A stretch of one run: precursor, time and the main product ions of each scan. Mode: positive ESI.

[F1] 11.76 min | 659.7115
**Strong [over 33%]** 659.7119
**Medium [8 to 33%]** 657.6287, 656.6245, 329.1676, 197.0833, 137.0616, 123.0457
**Weak [up to 8%]** 657.5935, 657.5259, 657.4637, 369.2041, 341.1685, 313.1721, 311.1577, 295.1591, 265.1133, 255.1266, 253.1473, 239.1340, 237.1136, 235.1367, 223.1011, 211.0989, 209.0838, 195.1037, 193.0895, 181.0881, 179.0736

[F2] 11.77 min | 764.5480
**Strong [over 33%]** 764.5480
**Weak [up to 8%]** 762.2811, 123.0449

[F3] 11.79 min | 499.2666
**Strong [over 33%]** 295.1564, 237.1158, 223.1009, 195.1029, 193.0892, 181.0891, 179.0721, 158.9693, 137.0596, 123.0443
**Medium [8 to 33%]** 499.2669, 497.2509, 496.3417, 369.2005, 309.1729, 267.1282, 255.1291, 253.1102, 251.1312, 239.1305, 235.1383, 226.9568, 209.0835, 197.0832, 183.0676, 179.1082, 121.0657, 90.9798

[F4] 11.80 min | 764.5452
**Strong [over 33%]** 764.5457
**Weak [up to 8%]** 762.2745, 123.0446

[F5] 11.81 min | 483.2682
**Strong [over 33%]** 481.2627, 295.1583, 237.1148, 209.0834, 181.0878, 177.0928, 123.0445
**Medium [8 to 33%]** 483.2620, 351.1895, 293.1446, 291.1641, 279.1627, 277.1467, 267.1262, 255.1275, 253.1474, 253.1104, 251.1269, 235.1389, 223.1012, 221.0817, 197.0844, 195.1040, 193.0882, 165.0585, 164.0824, 137.0608, 121.0658

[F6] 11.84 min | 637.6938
**Strong [over 33%]** 637.6920
**Medium [8 to 33%]** 329.1662, 226.9553, 209.0840, 197.0817, 123.0443
**Weak [up to 8%]** 635.4358, 635.3488, 634.4875, 353.1623, 349.2057, 330.1666, 325.1688, 323.1531, 313.1745, 295.1613, 267.1261, 255.1266, 237.1162, 235.1373, 223.0998, 195.1009, 193.0882, 183.0681, 181.0878, 177.0914, 158.9673, 137.0605

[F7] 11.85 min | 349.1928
**Strong [over 33%]** 349.1909
**Weak [up to 8%]** 347.2646, 347.2249, 347.1833, 293.1771, 293.1436, 292.1610, 291.2365, 291.1649, 291.1283, 279.1243, 263.1669, 237.1146, 235.1321, 235.0992, 223.0944, 221.1183, 209.0844, 207.1383, 205.1251, 193.0880, 191.0752, 181.0862, 179.0735, 165.0918, 163.0747, 123.0436, 121.0660

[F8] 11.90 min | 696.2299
**Strong [over 33%]** 696.2306
**Medium [8 to 33%]** 237.1143, 197.0827, 181.0887, 123.0434
**Weak [up to 8%]** 693.4844, 693.4138, 385.1917, 381.1967, 341.1609, 311.1503, 295.1596, 293.1418, 283.1205, 269.1430, 255.1250, 253.1438, 251.0911, 226.9556, 223.0987, 211.0974, 209.0818, 195.1010, 193.0863, 183.0667, 179.1080, 179.0707, 137.0601

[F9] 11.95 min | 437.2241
**Strong [over 33%]** 435.2814, 435.2308, 277.1446, 267.1271, 251.1273, 221.1176, 209.0816, 197.0832, 193.0853, 191.0706, 181.0865, 137.0590, 123.0425, 121.0642
**Medium [8 to 33%]** 309.1751, 307.1549, 305.2174, 291.1642, 251.0923, 249.1122, 237.1147, 235.1337, 223.0976, 207.1040, 179.0701, 163.0747, 162.9976, 132.9875

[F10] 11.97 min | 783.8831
**Strong [over 33%]** 783.8848
**Medium [8 to 33%]** 764.2046
**Weak [up to 8%]** 781.7252, 781.5777, 781.5269, 780.5529, 780.2171, 766.0167, 765.7687, 765.5311, 765.2158, 764.8733, 764.5370, 427.2192, 403.2005, 329.1598, 311.1565, 253.1081, 237.1116, 226.9538, 223.0963, 197.0811, 195.1005, 193.0869, 181.0895, 179.1074, 137.0595, 123.0422

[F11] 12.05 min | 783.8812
**Strong [over 33%]** 783.8804
**Weak [up to 8%]** 781.7340, 781.5307, 781.4185, 780.5314, 764.8660, 764.5334, 764.2026, 744.0025, 385.1883, 255.1259, 223.0923, 221.1160, 197.0792, 181.0847, 137.0600, 123.0421

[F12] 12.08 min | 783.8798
**Strong [over 33%]** 783.8790
**Weak [up to 8%]** 781.5416, 781.3942, 780.5290, 764.5328, 255.1207, 123.0427

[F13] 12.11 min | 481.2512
**Strong [over 33%]** 479.2592, 253.1064, 237.1107, 235.1285, 223.0942, 221.1138, 209.0798, 195.1004, 193.0833, 181.0827, 179.0679, 165.0529, 137.0585, 123.0431, 121.0628
**Medium [8 to 33%]** 367.2108, 335.1854, 295.1523, 293.1353, 279.1241, 277.1410, 269.1383, 255.1202, 251.1297, 177.0912, 164.0827, 163.0749, 125.0216

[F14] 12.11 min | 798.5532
**Strong [over 33%]** 798.5551
**Weak [up to 8%]** 796.5543, 795.5454, 795.3976, 443.2243, 403.1990, 387.2062, 385.1865, 367.1729, 339.1427, 325.1664, 311.1504, 271.1186, 267.1191, 237.1098, 226.9539, 221.1153, 211.0968, 209.0798, 197.0805, 195.0995, 193.0853, 181.0839, 179.1050, 179.0674, 177.0889, 137.0574, 123.0418

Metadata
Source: Mus musculus
Instrument: maXis
Preparation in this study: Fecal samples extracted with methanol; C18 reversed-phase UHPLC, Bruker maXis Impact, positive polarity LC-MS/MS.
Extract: methanol
Material: feces
Method: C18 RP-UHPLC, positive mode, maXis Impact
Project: SEED Mouse Fecal
Tags: mouse, fecal, SEED
